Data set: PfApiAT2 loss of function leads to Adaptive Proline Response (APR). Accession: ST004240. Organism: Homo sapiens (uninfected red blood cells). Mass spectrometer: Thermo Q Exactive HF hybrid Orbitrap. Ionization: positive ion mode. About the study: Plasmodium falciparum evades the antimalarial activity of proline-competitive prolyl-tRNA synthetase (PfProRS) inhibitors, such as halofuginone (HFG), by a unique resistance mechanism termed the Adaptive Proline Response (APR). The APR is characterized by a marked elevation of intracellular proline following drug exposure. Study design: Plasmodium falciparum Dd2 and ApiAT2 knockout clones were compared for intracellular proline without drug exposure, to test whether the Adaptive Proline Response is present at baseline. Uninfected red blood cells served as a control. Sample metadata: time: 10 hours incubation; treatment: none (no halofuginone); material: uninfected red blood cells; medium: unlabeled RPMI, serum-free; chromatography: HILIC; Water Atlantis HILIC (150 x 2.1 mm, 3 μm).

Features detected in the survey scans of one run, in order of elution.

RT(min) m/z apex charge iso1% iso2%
6.88 157.110 3.3e5 1 12 -
6.88 72.081 2.3e5 - - -
6.89 118.065 6.7e5 - - -
6.89 569.314 2.6e5 - - -
6.90 114.066 1.2e6 - - -
6.90 83.060 8.5e5 - - -
6.90 564.358 5.6e5 1 29 8
6.90 80.948 3.2e5 - - -
6.90 310.035 2.4e5 - - -
6.90 186.213 3.6e5 - - -
6.90 370.294 3.1e5 1 18 -
6.90 407.412 3.0e5 1 25 -
6.90 116.107 2.8e5 1 12 -
6.90 72.081 2.4e5 - - -
6.92 187.218 2.3e5 - - -
6.93 83.060 1.1e6 - - -
6.93 87.055 5.2e5 - - -
6.93 75.100 4.0e5 - - -
6.93 72.081 3.1e5 - - -
6.93 174.149 4.8e5 - - -
6.93 288.289 4.6e5 - - -
6.93 187.218 2.1e5 1 18 -
6.94 129.139 1.3e6 1 7 -
6.94 131.162 5.4e5 - - -
6.94 230.140 5.3e5 - - -
6.94 114.092 2.9e5 - - -
6.94 258.279 2.5e5 1 27 -
6.94 112.112 2.4e5 1 12 -
6.95 136.075 9.3e5 - - -
6.95 147.168 6.5e5 - - -
6.95 226.045 6.1e5 - - -
6.96 165.054 1.7e6 1 10 -
6.96 188.228 4.8e5 - - -
6.96 204.226 4.5e5 - - -
6.96 214.100 2.5e5 - - -
6.96 187.218 2.1e5 - - -
6.96 123.044 2.4e5 - - -
6.97 158.154 8.7e5 1 10 -
6.97 183.084 5.1e5 - - -
6.97 186.230 4.5e5 - - -
6.97 247.166 4.1e5 - - -
6.97 368.279 2.7e5 1 29 -
6.97 130.086 2.1e5 - - -
6.97 200.085 1.1e6 - - -
6.97 129.139 1.0e6 - - -
6.97 240.232 2.8e5 - - -
6.97 402.343 2.3e5 1 24 -
6.97 276.113 2.3e5 1 14 -
6.98 118.086 4.3e5 - - -
6.99 118.123 3.5e5 - - -
6.99 343.295 2.0e6 1 24 3
6.99 253.128 7.7e5 1 12 -
7.00 118.086 3.5e5 - - -
7.01 308.127 7.5e5 1 13 -
7.01 365.277 7.0e5 1 15 -
7.01 186.214 5.2e5 - - -
7.01 90.977 3.8e5 - - -
7.01 270.154 3.3e5 - - -
7.01 406.131 2.4e5 1 17 -
7.01 391.283 2.1e5 - - -
7.01 158.964 2.1e5 - - -
7.01 216.922 1.9e5 - - -
7.01 90.406 2.1e5 - - -
7.01 86.096 2.0e5 - - -
7.02 226.951 4.6e5 - - -
7.02 214.100 2.2e5 - - -
7.04 398.340 4.6e5 1 33 -
7.04 90.518 3.3e5 - - -
7.04 132.102 8.0e5 - - -
7.04 90.518 7.5e5 - - -
7.05 147.076 1.5e6 - - -
7.05 104.107 6.9e5 - - -
7.05 90.091 4.2e5 - - -
7.05 90.632 2.4e5 - - -
7.05 150.127 2.8e5 - - -
7.05 231.116 5.6e5 - - -
7.05 214.081 3.3e5 - - -
7.06 90.183 8.4e5 - - -
7.06 90.183 3.8e5 - - -
7.06 398.841 3.1e5 - - -
7.06 214.079 3.0e5 - - -
7.06 90.632 2.9e5 - - -
7.07 86.096 1.6e6 - - -
7.08 90.520 1.5e6 - - -
7.08 90.407 1.4e6 - - -
7.08 90.184 1.2e6 - - -
7.08 90.296 6.3e5 - - -
7.08 203.419 2.0e5 - - -
7.08 678.468 4.4e5 1 42 -
7.10 87.517 3.0e5 - - -
7.10 116.082 2.1e5 - - -
7.10 608.385 4.3e5 1 22 -
7.10 676.453 2.7e5 - - -
7.10 789.674 1.3e6 - - -
7.10 797.651 6.6e5 - - -
7.10 87.294 4.5e5 - - -
7.10 214.085 4.4e5 - - -
7.12 165.113 1.6e6 - - -
7.12 783.635 1.8e6 1 45 -
7.12 147.076 1.3e6 - - -
7.12 773.651 6.4e5 1 47 14
7.12 87.517 3.8e5 - - -
7.12 798.655 3.3e5 - - -
7.12 790.677 2.3e5 - - -
7.12 87.405 2.0e5 - - -
7.12 72.081 2.0e5 - - -
7.13 511.171 4.7e5 1 30 11
7.13 771.636 3.3e5 1 48 -
7.14 83.060 4.9e5 - - -
7.14 761.642 3.1e5 - - -
7.14 781.618 4.9e5 1 53 -
7.15 192.159 9.9e5 1 12 -
7.15 72.081 2.1e5 - - -
7.15 83.060 6.2e5 - - -
7.16 186.230 2.4e5 - - -
7.16 779.602 5.1e5 1 55 -
7.17 133.032 5.5e5 - - -
7.17 129.139 7.4e5 1 8 -
7.17 734.619 2.7e5 1 35 -
7.17 214.100 2.1e5 - - -
7.17 72.081 2.1e5 - - -
7.18 144.982 8.1e5 - - -
7.18 124.087 7.7e5 - - -
7.18 118.123 3.9e5 - - -
7.18 186.213 3.0e5 - - -
7.18 158.964 2.2e5 - - -
7.19 186.218 5.5e5 - - -
7.19 118.086 2.6e5 - - -
7.19 194.022 3.4e5 - - -
7.19 666.433 2.8e5 1 44 -
7.19 132.088 1.3e6 - - -
7.20 133.032 9.6e5 - - -
7.20 104.053 3.6e5 - - -
7.20 228.097 3.1e5 1 13 -
7.20 201.098 2.3e5 - - -
7.20 650.438 1.2e6 1 43 -
7.20 292.132 8.5e5 1 16 -
7.21 745.620 3.4e5 1 55 -
7.21 672.420 3.3e5 1 36 -
7.21 81.288 3.9e5 - - -
7.23 78.397 2.7e5 - - -
7.23 176.066 7.8e5 - - -
7.23 81.288 4.8e5 - - -
7.23 72.056 2.0e5 - - -
7.23 728.575 7.6e5 - - -
7.23 752.574 6.8e5 - - -
7.23 81.064 2.5e5 - - -
7.23 357.301 2.2e5 2 59 -
7.24 83.060 5.0e5 - - -
7.24 133.105 7.8e5 - - -
7.24 78.172 3.1e5 - - -
7.25 751.570 1.2e6 - - -
7.26 278.116 1.4e6 1 12 5
7.26 739.571 5.8e5 1 49 15
7.26 80.616 2.4e5 - - -
7.26 78.173 1.3e6 - - -
7.27 260.124 8.4e5 1 12 -
7.27 715.573 2.6e5 1 50 -
7.27 78.284 1.3e6 - - -
7.28 762.621 2.3e5 1 45 -
7.29 78.284 8.1e5 - - -
7.29 104.107 7.9e5 - - -
7.29 741.528 4.1e5 - - -
7.29 206.103 3.0e5 - - -
7.29 80.616 9.7e5 - - -
7.29 652.411 2.3e5 - - -
7.30 343.285 1.2e6 - - -
7.30 214.081 2.8e5 - - -
7.30 146.165 1.4e6 - - -
7.30 78.397 4.1e5 - - -
7.30 759.546 3.2e5 2 79 -
7.30 685.563 3.2e5 1 46 -
7.30 125.000 3.1e5 - - -
7.30 175.891 3.1e5 - - -
7.30 77.950 3.1e5 - - -
7.30 297.154 3.1e5 - - -
7.31 726.056 1.5e6 1 14 -
7.31 80.616 1.2e6 - - -
7.31 314.180 5.6e5 1 12 -
7.31 80.728 4.5e5 - - -
7.31 719.568 3.6e5 1 41 -
7.31 677.556 3.3e5 1 42 -
7.31 319.136 5.4e5 - - -
7.31 80.615 5.0e5 - - -
7.31 794.044 4.1e5 - - -
7.31 343.787 4.5e5 2 37 -
7.31 77.950 3.2e5 - - -
7.32 88.170 2.4e5 - - -
7.33 792.530 4.6e5 - - -
7.33 442.260 3.3e5 2 42 -
7.34 285.099 2.3e5 - - -
7.34 341.117 2.1e5 - - -
7.35 675.541 1.3e6 1 40 -
7.35 791.526 8.3e5 - - -
7.35 74.096 1.8e6 - - -
7.35 779.526 6.7e5 1 42 -
7.35 123.092 6.6e5 - - -
7.37 306.192 5.2e5 - - -
7.37 90.973 3.4e5 - - -
7.37 270.123 2.3e5 - - -
7.37 226.961 1.4e6 - - -
7.37 74.096 1.3e6 - - -
7.37 210.052 1.1e6 - - -
7.37 500.905 6.9e5 - - -
7.37 158.969 6.2e5 - - -
7.37 473.088 3.0e5 - - -
7.37 405.100 2.1e5 - - -
7.38 226.966 6.7e5 - - -
7.38 295.942 5.9e5 - - -
7.38 704.866 4.2e5 - - -
7.38 583.250 2.8e5 - - -
7.38 296.943 2.4e5 - - -
7.38 737.357 6.9e5 - - -
7.38 90.974 6.7e5 - - -
7.38 362.916 5.7e5 - - -
7.38 90.973 3.4e5 - - -
7.38 85.649 3.3e5 - - -
7.38 93.203 2.8e5 - - -
7.38 158.973 2.4e5 - - -
7.38 100.757 2.2e5 - - -
7.39 499.904 1.8e6 - - -
7.39 668.869 1.2e6 - - -
7.39 765.511 8.9e5 1 43 -
7.39 771.351 6.0e5 - - -
7.39 70.540 4.8e5 - - -
7.39 78.095 3.9e5 - - -
7.39 669.370 3.3e5 - - -
7.39 185.115 1.2e6 - - -
7.39 92.981 5.6e5 - - -
7.39 132.003 6.5e5 - - -
7.39 703.363 4.4e5 - - -
7.40 277.098 4.5e5 - - -
7.41 364.930 8.8e5 - - -
7.41 218.152 2.3e5 - - -
7.41 227.342 1.9e5 - - -
7.41 567.891 1.7e6 - - -
7.41 737.858 4.1e5 - - -
7.41 199.990 2.2e5 - - -
7.43 203.223 9.6e5 - - -
7.43 568.892 6.3e5 - - -
7.43 220.167 2.4e5 - - -
7.43 129.139 3.2e5 - - -
7.43 226.933 5.0e5 - - -
7.44 90.981 2.6e5 - - -
7.44 238.067 3.4e5 - - -
7.45 160.968 7.6e5 - - -
7.45 304.058 2.8e5 - - -
7.45 158.955 3.3e5 - - -
7.47 363.162 3.6e5 - - -
7.48 130.159 1.4e6 - - -
7.48 385.144 3.1e5 - - -
7.49 407.188 2.1e5 - - -
7.49 570.315 2.1e5 - - -
7.50 146.165 1.3e6 - - -
7.50 72.081 3.3e5 - - -
7.50 214.079 2.7e5 - - -
7.50 186.213 3.0e5 - - -
7.51 202.180 6.1e5 1 12 -
7.52 118.086 9.6e5 - - -
7.52 104.107 8.2e5 - - -
7.52 114.128 2.3e5 - - -
7.52 173.078 2.1e5 - - -
7.53 222.098 2.7e5 - - -
7.53 80.131 1.2e6 - - -
7.53 286.201 3.7e5 1 16 -
7.53 216.922 3.4e5 - - -
7.53 145.108 3.0e5 - - -
7.54 703.572 2.3e5 - - -
7.54 83.060 8.1e5 1 8 -
7.54 214.081 2.6e5 - - -
7.55 225.134 2.0e5 - - -
7.56 298.024 1.3e6 1 9 -
7.56 230.037 2.2e5 - - -
7.57 104.107 1.2e6 - - -
7.57 442.049 2.3e5 - - -
7.57 238.087 3.9e5 - - -
7.57 125.130 2.9e5 - - -
7.57 377.148 2.4e5 1 11 -
7.57 169.094 2.1e5 - - -
7.57 510.037 2.0e5 - - -
7.58 80.948 2.2e5 - - -
7.58 141.066 3.6e5 - - -
7.58 385.198 2.8e5 1 17 -
7.59 184.108 6.0e5 - - -
7.59 124.087 5.8e5 - - -
7.59 322.886 4.9e5 - - -
7.59 157.097 4.9e5 1 8 -
7.59 217.106 2.0e5 - - -
7.59 232.129 2.0e5 - - -
7.59 390.873 1.9e5 - - -
7.60 335.313 1.9e6 - - -
7.60 349.054 4.4e5 - - -
7.60 244.129 3.8e5 1 14 -
7.61 232.917 1.5e6 - - -
7.61 124.087 6.9e5 - - -
7.61 132.102 4.4e5 - - -
7.61 171.149 3.6e5 1 18 -
7.61 149.023 2.6e5 - - -
7.61 76.076 2.1e5 - - -
7.61 254.899 7.3e5 - - -
7.61 300.904 4.0e5 - - -
7.61 614.339 3.7e5 1 31 -
7.61 164.103 2.8e5 - - -
7.61 306.870 2.3e5 - - -
7.61 288.289 2.1e5 1 24 -
7.61 236.135 1.6e6 1 8 -
7.61 146.980 7.5e5 - - -
7.61 147.076 3.7e5 - - -
7.61 214.100 2.8e5 - - -
7.61 183.975 2.1e5 - - -
7.62 202.216 1.5e6 - - -
7.62 83.060 9.5e5 - - -
7.62 546.353 7.6e5 1 25 6
7.62 284.888 6.6e5 - - -
7.62 124.938 5.6e5 - - -
7.62 371.035 3.8e5 - - -
7.62 137.046 3.7e5 - - -
7.62 230.140 3.4e5 - - -
7.62 172.094 3.3e5 - - -
7.62 574.384 2.0e5 1 30 -
7.62 164.128 3.0e5 - - -
7.62 199.144 2.3e5 - - -
7.62 374.857 2.1e5 - - -
7.63 262.906 9.3e5 - - -
7.63 188.228 4.3e5 - - -
7.63 134.117 3.6e5 - - -
7.63 382.865 2.8e5 - - -
7.63 150.112 2.6e5 - - -
7.64 144.982 1.9e6 - - -
7.64 284.331 1.7e6 - - -
7.64 266.171 4.0e5 1 14 -
7.64 187.218 2.4e5 - - -
7.64 632.332 2.2e5 1 38 -
7.64 590.358 7.1e5 1 28 7
7.64 552.402 4.0e5 - - -
7.64 110.097 3.6e5 1 12 -
7.64 285.099 3.0e5 1 18 -
7.64 214.079 2.9e5 - - -
7.64 121.966 2.4e5 - - -
7.64 90.091 2.4e5 - - -
7.65 646.287 3.5e5 1 38 25
7.65 630.313 3.2e5 1 30 -
7.65 300.862 2.9e5 - - -
7.65 101.071 2.3e5 - - -
7.65 316.878 2.0e5 - - -
7.65 278.880 5.0e5 - - -
7.65 174.896 1.3e6 - - -
7.65 248.891 6.0e5 - - -
7.65 247.166 5.9e5 - - -
7.65 182.902 2.4e5 - - -
7.66 242.925 1.4e6 1 3 -
7.66 174.938 4.2e5 - - -
7.66 316.836 3.4e5 - - -
7.66 294.854 3.1e5 - - -
7.66 187.218 2.0e5 - - -
7.66 264.865 6.9e5 - - -
7.66 106.951 6.4e5 - - -
7.66 106.086 4.3e5 - - -
7.66 332.852 3.1e5 - - -
7.67 260.185 3.8e5 1 14 -
7.67 260.897 3.4e5 - - -
7.67 198.876 6.9e5 - - -
7.67 348.826 4.5e5 - - -
7.67 332.810 3.1e5 - - -
7.67 494.809 2.9e5 - - -
7.67 410.847 2.7e5 - - -
7.67 310.828 2.0e5 - - -
7.68 432.787 2.1e5 - - -
7.68 280.839 9.3e5 - - -
7.68 364.800 9.1e5 - - -
7.68 342.860 4.5e5 - - -
7.69 176.894 8.1e5 - - -
7.69 426.821 6.2e5 - - -
7.69 510.783 6.0e5 - - -
7.69 448.761 4.7e5 - - -
7.69 366.798 2.8e5 - - -
7.69 402.756 2.3e5 - - -
7.69 282.837 2.1e5 - - -
7.69 428.819 2.0e5 - - -
7.69 616.683 2.0e5 - - -
7.69 532.723 2.7e5 - - -
7.69 594.744 2.7e5 - - -
7.69 208.889 2.3e5 - - -
7.70 192.910 5.5e5 - - -
7.70 358.834 1.9e6 - - -
7.70 296.812 1.7e6 - - -
7.70 380.774 1.6e6 - - -
7.70 694.678 6.9e5 1 10 53
7.70 298.811 5.5e5 - - -
7.70 548.697 5.3e5 - - -
7.70 124.929 5.3e5 - - -
7.70 466.733 2.8e5 - - -
7.71 74.096 2.0e6 - - -
7.71 528.755 9.9e5 1 8 21
7.71 360.832 5.1e5 - - -
7.71 780.638 3.3e5 - - -
7.71 716.618 2.3e5 - - -
7.71 376.806 1.3e6 - - -
7.71 610.717 8.9e5 - - -
7.71 253.049 3.6e5 - - -
